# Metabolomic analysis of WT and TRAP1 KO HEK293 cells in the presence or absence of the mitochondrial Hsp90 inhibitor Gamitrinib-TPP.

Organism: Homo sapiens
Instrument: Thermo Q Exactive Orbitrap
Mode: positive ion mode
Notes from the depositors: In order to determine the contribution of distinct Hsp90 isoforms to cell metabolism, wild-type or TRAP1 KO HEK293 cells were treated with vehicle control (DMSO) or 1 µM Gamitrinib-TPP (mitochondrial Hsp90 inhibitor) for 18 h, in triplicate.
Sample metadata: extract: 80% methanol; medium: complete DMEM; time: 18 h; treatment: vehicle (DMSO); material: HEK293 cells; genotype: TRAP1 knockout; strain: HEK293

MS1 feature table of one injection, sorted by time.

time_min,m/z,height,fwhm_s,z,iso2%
9.13,466.037,2.3e4,24,-,-
9.13,164.136,2.3e4,22,-,-
9.13,238.012,2.1e4,9,-,-
9.13,411.054,1.9e4,9,-,-
9.15,395.080,1.1e5,11,-,-
9.15,207.998,1.0e5,15,-,-
9.15,183.061,9.1e4,46,-,-
9.15,203.052,8.1e4,19,-,-
9.15,233.051,7.1e4,16,-,-
9.15,361.059,4.8e4,11,-,-
9.15,321.076,4.1e4,16,-,-
9.15,227.064,3.5e4,9,-,-
9.15,199.180,3.3e4,23,-,-
9.15,152.082,2.8e4,11,-,-
9.15,350.013,2.6e4,14,-,-
9.15,180.045,2.5e4,7,-,-
9.15,302.081,2.4e4,12,-,-
9.15,366.070,2.4e4,10,-,-
9.15,324.102,2.3e4,31,-,-
9.17,123.044,2.3e5,15,1,-
9.17,147.044,2.3e5,16,1,-
9.17,140.002,1.7e5,110,-,-
9.17,225.072,1.1e5,116,-,-
9.17,267.071,8.7e4,12,-,-
9.17,250.051,6.3e4,16,-,-
9.17,79.990,6.0e4,20,-,-
9.17,258.108,4.9e4,9,-,-
9.17,147.115,4.2e4,14,-,-
9.17,164.070,4.1e4,15,-,-
9.17,367.081,3.8e4,11,-,-
9.17,211.144,3.6e4,11,-,-
9.17,134.060,2.8e4,5,-,-
9.17,400.091,2.8e4,11,-,-
9.17,310.176,2.2e4,18,-,-
9.17,188.070,2.1e4,9,-,-
9.17,173.165,1.9e4,24,-,-
9.19,162.121,2.0e5,15,-,-
9.19,223.107,1.3e5,11,1,-
9.19,200.023,1.3e5,119,-,-
9.19,162.125,7.1e4,16,-,-
9.19,176.139,5.7e4,18,-,-
9.19,305.098,4.9e4,16,-,-
9.19,389.063,2.8e4,10,-,-
9.19,603.146,2.2e4,6,-,-
9.19,156.042,2.2e4,23,-,-
9.19,208.025,2.1e4,39,-,-
9.19,107.049,2.0e4,10,-,-
9.19,85.028,1.9e4,6,-,-
9.21,308.048,1.8e5,20,-,-
9.21,119.049,5.7e4,16,-,-
9.21,129.139,5.3e4,48,-,-
9.21,183.078,5.1e4,18,-,-
9.21,168.099,4.8e4,14,-,-
9.21,394.009,3.9e4,15,-,-
9.21,280.090,3.3e4,10,-,-
9.21,513.083,3.1e4,10,-,-
9.21,100.112,3.0e4,167,-,-
9.21,330.030,2.8e4,19,-,-
9.21,117.066,2.2e4,52,-,-
9.21,193.143,2.0e4,72,-,-
9.21,510.082,1.7e4,12,-,-
9.21,168.065,1.5e4,67,-,-
9.23,74.096,2.4e5,305,-,-
9.23,429.101,1.4e5,13,1,-
9.23,242.019,1.2e5,19,1,7
9.23,106.046,5.9e4,247,-,-
9.23,284.003,5.4e4,19,-,-
9.23,327.080,4.6e4,19,-,-
9.23,423.084,4.4e4,13,-,-
9.23,261.144,3.4e4,22,-,-
9.23,324.022,3.3e4,23,-,-
9.23,346.004,2.8e4,13,-,-
9.23,286.053,2.6e4,19,-,-
9.23,392.030,2.4e4,9,-,-
9.23,168.123,2.3e4,75,-,-
9.23,532.064,2.3e4,12,-,-
9.23,286.000,2.2e4,10,-,-
9.23,445.075,2.1e4,11,-,-
9.23,137.060,2.1e4,15,-,-
9.23,401.102,2.0e4,10,-,-
9.23,328.011,2.0e4,18,-,-
9.23,415.991,1.9e4,13,-,-
9.25,248.027,1.4e5,19,-,-
9.25,166.051,8.0e4,171,-,-
9.25,182.073,7.7e4,14,-,-
9.25,343.057,7.7e4,15,-,-
9.25,146.081,6.8e4,35,-,-
9.25,332.009,6.5e4,18,-,-
9.25,302.031,5.9e4,18,-,-
9.25,311.022,5.4e4,18,-,-
9.25,280.049,5.4e4,18,-,-
9.25,384.034,4.9e4,23,-,-
9.25,242.053,4.1e4,111,-,-
9.25,228.098,3.5e4,10,-,-
9.25,368.057,3.2e4,18,-,-
9.25,207.081,2.4e4,16,-,-
9.25,414.012,2.4e4,15,-,-
9.25,202.123,2.4e4,32,-,-
9.25,324.013,2.2e4,15,-,-
9.25,610.183,2.1e4,49,-,-
9.25,384.089,2.1e4,6,-,-
9.25,511.104,1.9e4,10,-,-
9.25,305.985,1.8e4,8,-,-
9.25,87.044,1.7e4,10,-,-
9.25,288.019,1.7e4,16,-,-
9.25,514.079,1.5e4,8,-,-
9.27,173.092,9.3e4,14,-,-
9.27,264.001,3.8e4,16,-,-
9.27,505.086,2.9e4,11,-,-
9.27,147.998,2.5e4,69,-,-
9.27,200.997,2.3e4,8,-,-
9.27,159.168,2.3e4,77,-,-
9.27,299.977,2.2e4,5,-,-
9.27,141.102,2.0e4,46,-,-
9.27,390.051,1.6e4,13,-,-
9.27,102.103,1.5e4,20,-,-
9.27,347.983,1.5e4,6,-,-
9.29,406.071,3.3e4,11,-,-
9.29,194.085,1.9e4,48,-,-
9.29,406.016,1.8e4,16,-,-
9.29,290.269,1.6e4,37,-,-
9.29,226.073,1.5e4,37,-,-
9.29,184.073,1.5e4,47,-,-
9.32,220.971,2.6e4,46,-,-
9.32,286.943,2.6e4,34,-,-
9.32,148.039,1.9e4,21,-,-
9.32,198.209,1.8e4,8,-,-
9.34,218.989,1.6e4,11,-,-
9.36,156.102,9.2e4,19,-,-
9.36,106.972,3.6e4,77,-,-
9.36,224.997,1.5e4,13,-,-
9.36,274.936,1.5e4,33,-,-
9.38,262.982,1.3e5,53,1,-
9.38,203.015,1.1e5,18,-,-
9.38,78.956,3.7e4,70,-,-
9.40,157.061,1.6e5,14,-,-
9.40,278.955,1.9e4,28,-,-
9.43,160.901,3.2e4,35,-,-
9.43,343.234,2.5e4,19,-,-
9.43,246.108,2.5e4,19,-,-
9.43,232.118,1.8e4,20,-,-
9.43,226.930,1.6e4,44,-,-
9.43,247.079,1.4e4,12,-,-
9.45,210.957,5.2e4,51,-,-
9.45,244.932,4.3e4,37,-,-
9.45,133.982,2.2e4,69,-,-
9.45,244.129,2.2e4,11,-,-
9.45,266.923,1.5e4,26,-,-
9.45,426.987,1.5e4,33,-,-
9.49,144.927,2.6e5,39,-,-
9.49,184.920,4.7e4,34,-,-
9.49,238.012,2.3e4,19,-,-
9.49,250.892,2.1e4,34,-,-
9.49,147.959,1.9e4,38,-,-
9.51,168.946,1.5e5,41,-,-
9.51,194.048,5.9e4,17,-,-
9.51,378.133,2.3e4,9,-,-
9.51,265.077,2.0e4,19,-,-
9.51,148.035,1.8e4,17,-,-
9.51,311.032,1.7e4,15,-,-
9.51,226.905,1.7e4,35,-,-
9.54,204.098,5.5e4,20,-,-
9.54,203.103,3.8e4,12,-,-
9.54,281.054,3.4e4,17,-,-
9.54,277.089,2.7e4,23,-,-
9.54,309.052,2.5e4,30,-,-
9.54,404.913,2.5e4,32,-,-
9.54,363.057,2.3e4,15,-,-
9.54,309.042,2.3e4,15,-,-
9.54,292.959,2.0e4,39,-,-
9.54,248.124,1.9e4,15,-,-
9.54,274.910,1.9e4,25,-,-
9.54,327.008,1.6e4,70,-,-
9.56,175.108,1.5e5,15,1,-
9.56,331.024,5.2e4,17,-,-
9.56,226.988,4.7e4,44,-,-
9.56,147.076,4.3e4,32,-,-
9.56,338.884,3.9e4,33,-,-
9.56,189.970,3.5e4,43,-,-
9.56,303.036,2.6e4,16,-,-
9.56,380.868,2.1e4,44,-,-
9.56,287.059,2.0e4,17,-,-
9.56,219.072,2.0e4,13,-,-
9.56,229.962,1.8e4,42,-,-
9.56,285.009,1.8e4,16,-,-
9.58,146.926,2.4e4,35,-,-
9.60,127.050,1.9e5,12,1,-
9.63,104.110,2.8e4,24,-,-
9.63,104.103,2.4e4,26,-,-
9.63,444.894,2.3e4,26,-,-
9.63,213.931,1.7e4,37,-,-
9.65,321.914,5.0e4,32,-,-
9.65,304.899,3.6e4,37,-,-
9.65,400.887,2.2e4,42,-,-
9.67,322.910,1.7e5,36,1,11
9.67,197.090,5.3e4,20,-,-
9.67,278.903,3.9e4,33,-,-
9.67,186.912,2.3e4,41,-,-
9.67,344.892,2.1e4,28,-,-
9.69,105.110,2.6e5,30,-,-
9.69,296.918,2.9e4,34,-,-
9.69,202.943,2.5e4,44,-,-
9.71,234.918,5.5e4,39,-,-
9.71,250.949,4.3e4,39,-,-
9.71,284.134,4.0e4,17,-,-
9.71,268.915,1.5e4,30,-,-
9.74,202.069,8.0e4,21,-,-
9.74,148.114,8.0e4,26,1,-
9.74,147.118,2.3e4,30,-,-
9.74,243.095,2.0e4,22,-,-
9.76,162.951,2.3e4,44,-,-
9.78,407.111,2.4e4,16,-,-
9.78,169.058,2.2e4,14,-,-
9.78,336.997,1.6e4,18,-,-
9.78,406.132,1.5e4,23,-,-
9.80,385.129,1.3e5,16,1,-
9.80,177.087,2.7e4,16,-,-
9.80,183.043,2.5e4,12,-,-
9.80,243.109,1.8e4,10,-,-
9.80,457.112,1.7e4,17,-,-
9.80,234.108,1.6e4,15,-,-
9.80,306.116,1.5e4,12,-,-
9.82,148.097,8.9e4,18,-,-
9.82,233.107,4.8e4,16,-,-
9.82,361.042,2.6e4,19,-,-
9.82,371.113,2.0e4,12,-,-
9.82,230.113,1.8e4,10,-,-
9.82,250.178,1.8e4,21,-,-
9.82,394.301,1.6e4,39,-,-
9.82,273.108,1.6e4,10,-,-
9.84,210.017,1.1e5,14,-,-
9.84,261.121,3.3e4,17,-,-
9.84,230.122,2.4e4,15,-,-
9.84,264.063,1.8e4,18,-,-
9.84,203.184,1.6e4,76,-,-
9.87,204.009,9.0e4,12,-,-
9.87,247.140,8.6e4,15,-,-
9.87,161.092,2.8e4,21,-,-
9.87,339.060,2.1e4,22,-,-
9.89,193.095,9.2e4,15,-,-
9.89,149.027,4.8e4,13,-,-
9.89,290.159,3.9e4,13,-,-
9.89,266.172,2.8e4,18,-,-
9.89,209.069,2.3e4,15,-,-
9.89,323.011,2.0e4,24,-,-
9.89,150.998,1.6e4,10,-,-
9.91,301.021,5.6e4,24,-,-
9.91,190.107,5.3e4,22,-,-
9.91,263.073,4.9e4,17,-,-
9.91,147.022,4.2e4,11,-,-
9.91,174.087,3.4e4,17,-,-
9.91,144.066,3.2e4,215,-,-
9.91,261.144,3.0e4,18,-,-
9.91,216.066,2.4e4,14,-,-
9.91,113.034,1.9e4,17,-,-
9.93,229.118,1.9e5,18,-,-
9.93,263.061,1.3e5,28,-,-
9.93,279.039,1.3e5,29,1,-
9.93,180.087,8.9e4,36,-,-
9.93,224.059,8.3e4,12,-,-
9.93,165.925,2.5e4,21,-,-
9.93,265.059,2.2e4,16,-,-
9.93,399.080,1.6e4,9,-,-
9.95,164.930,6.5e4,45,-,-
9.95,285.043,4.7e4,22,-,-
9.95,405.199,3.7e4,19,-,-
9.95,350.101,3.0e4,9,-,-
9.95,290.076,2.9e4,17,-,-
9.95,198.089,2.8e4,11,-,-
9.95,183.975,2.3e4,49,-,-
9.95,193.002,2.0e4,46,-,-
9.95,292.035,1.9e4,19,-,-
9.95,241.070,1.9e4,10,-,-
9.95,272.185,1.7e4,49,-,-
9.95,595.035,1.5e4,11,-,-
9.95,128.082,1.4e4,38,-,-
9.97,219.026,1.3e5,21,-,-
9.97,80.948,1.1e5,37,-,-
9.97,329.007,8.9e4,27,-,-
9.97,393.297,6.8e4,36,-,-
9.97,152.071,4.4e4,54,-,-
9.97,384.119,3.4e4,10,-,-
9.97,251.031,3.4e4,9,-,-
9.97,365.105,2.9e4,15,-,-
9.97,407.076,2.9e4,11,-,-
9.97,220.557,2.8e4,16,-,-
9.97,147.113,2.7e4,17,-,-
9.97,401.214,2.6e4,14,-,-
9.97,157.080,2.6e4,17,-,-
9.97,328.012,2.5e4,18,-,-
9.97,225.034,2.4e4,25,-,-
9.97,385.003,2.3e4,15,-,-
9.97,186.185,1.9e4,76,-,-
9.97,256.175,1.6e4,43,-,-
9.97,188.176,1.6e4,31,-,-
9.99,307.026,1.5e5,17,-,-
9.99,320.065,1.3e5,30,-,-
9.99,233.063,9.8e4,13,-,-
9.99,509.072,5.4e4,15,-,-
9.99,136.112,4.6e4,205,-,-
9.99,162.076,4.5e4,31,-,-
9.99,520.984,4.3e4,19,-,-
9.99,351.068,3.6e4,7,-,-
9.99,138.055,3.5e4,58,-,-
9.99,186.034,3.2e4,11,-,-
9.99,452.880,2.4e4,25,-,-
9.99,506.988,2.3e4,16,-,-
9.99,228.232,2.2e4,48,-,-
9.99,364.985,2.1e4,14,-,-
9.99,123.941,1.9e4,46,-,-
10.01,335.094,1.6e5,12,-,-
10.01,406.985,7.8e4,19,-,-
10.01,252.144,5.6e4,35,-,-
10.01,495.074,4.9e4,15,-,-
10.01,306.030,4.8e4,14,-,-
10.01,82.945,4.5e4,48,-,-
10.01,96.922,3.5e4,16,-,-
10.01,236.150,2.7e4,19,-,-
10.01,260.172,2.7e4,6,-,-
10.03,383.115,2.1e5,16,-,-
10.03,424.996,7.9e4,23,-,-
10.03,275.135,4.4e4,9,-,-
10.03,97.076,4.1e4,52,-,-
10.03,308.091,3.9e4,5,-,-
10.05,216.033,1.2e5,8,-,-
10.05,140.068,8.7e4,12,-,-
10.05,176.029,6.8e4,10,-,-
10.05,459.102,5.4e4,19,-,-
10.05,113.071,4.5e4,25,-,-
10.07,146.092,8.7e4,50,-,-
10.07,233.999,8.5e4,5,-,-
10.07,258.043,6.3e4,6,-,-
10.07,282.004,4.7e4,7,-,-
10.09,329.092,1.3e5,10,-,-
10.09,192.014,9.8e4,15,-,-
10.09,132.121,8.1e4,8,-,-
10.09,214.014,2.4e4,7,-,-
10.11,72.055,2.1e5,8,-,-
10.11,334.121,1.9e5,17,-,-
10.11,135.084,1.0e5,21,-,-
10.11,212.017,8.9e4,10,-,-
10.11,247.129,6.9e4,10,-,-
10.11,274.017,5.5e4,11,-,-
10.11,365.068,2.9e4,7,-,-
10.13,525.285,6.3e4,9,-,-
10.15,542.231,2.0e5,10,-,-
10.15,344.134,1.9e5,14,1,-
10.15,366.116,1.4e5,21,-,-
10.15,133.069,1.3e5,18,-,-
10.15,170.029,9.0e4,11,-,-
10.15,210.054,8.9e4,25,-,-
10.15,126.078,7.3e4,11,-,-
10.15,92.012,2.9e4,10,-,-
10.17,448.150,6.5e4,9,-,-
10.17,87.055,2.5e4,29,-,-
10.19,389.179,2.7e5,12,-,-
10.19,547.267,2.3e5,8,-,-
10.19,190.130,2.1e5,13,-,-
10.19,438.179,1.8e5,11,-,-
10.19,152.022,1.7e5,17,-,-
10.19,365.146,1.2e5,13,-,-
10.19,128.143,9.2e4,20,-,-
10.19,286.124,9.2e4,8,-,-
10.19,343.086,8.9e4,7,-,-
10.19,678.336,7.6e4,4,-,-
10.19,301.101,3.4e4,8,-,-
10.21,87.079,2.3e5,21,-,-
10.21,343.164,2.3e5,17,-,-
10.21,522.171,1.6e5,9,-,-
10.21,496.215,1.1e5,10,-,-
10.21,180.159,7.5e4,162,-,-
10.21,370.106,2.4e4,13,-,-
10.23,426.168,1.4e5,6,-,-
10.23,120.061,1.3e5,7,-,-
10.23,221.018,9.2e4,9,-,-
10.23,171.029,8.5e4,11,-,-
10.23,213.142,8.4e4,5,-,-
10.23,198.097,7.6e4,15,-,-
10.25,72.055,2.3e5,9,-,-
10.25,154.052,2.1e5,14,-,-
10.25,317.080,1.3e5,11,-,-
10.25,263.131,1.3e5,14,-,-
10.25,132.046,9.9e4,15,-,-
10.25,137.071,7.5e4,15,-,-
10.25,468.141,6.1e4,7,-,-
10.27,331.110,9.5e4,9,-,-
10.27,436.139,6.9e4,7,-,-
10.27,544.153,6.8e4,19,-,-
10.27,593.146,3.1e4,11,-,-
10.29,173.030,1.4e5,13,-,-
10.29,151.048,1.1e5,8,-,-
10.29,309.128,7.5e4,9,-,-
10.29,487.181,3.5e4,7,-,-
10.29,246.032,3.3e4,10,-,-
10.29,338.075,2.9e4,17,-,-
10.31,161.092,1.4e5,17,-,-
10.31,156.068,1.3e5,12,-,-
10.31,144.982,1.0e5,17,-,-
10.31,446.109,6.4e4,11,-,-
10.33,330.096,2.0e5,8,-,-
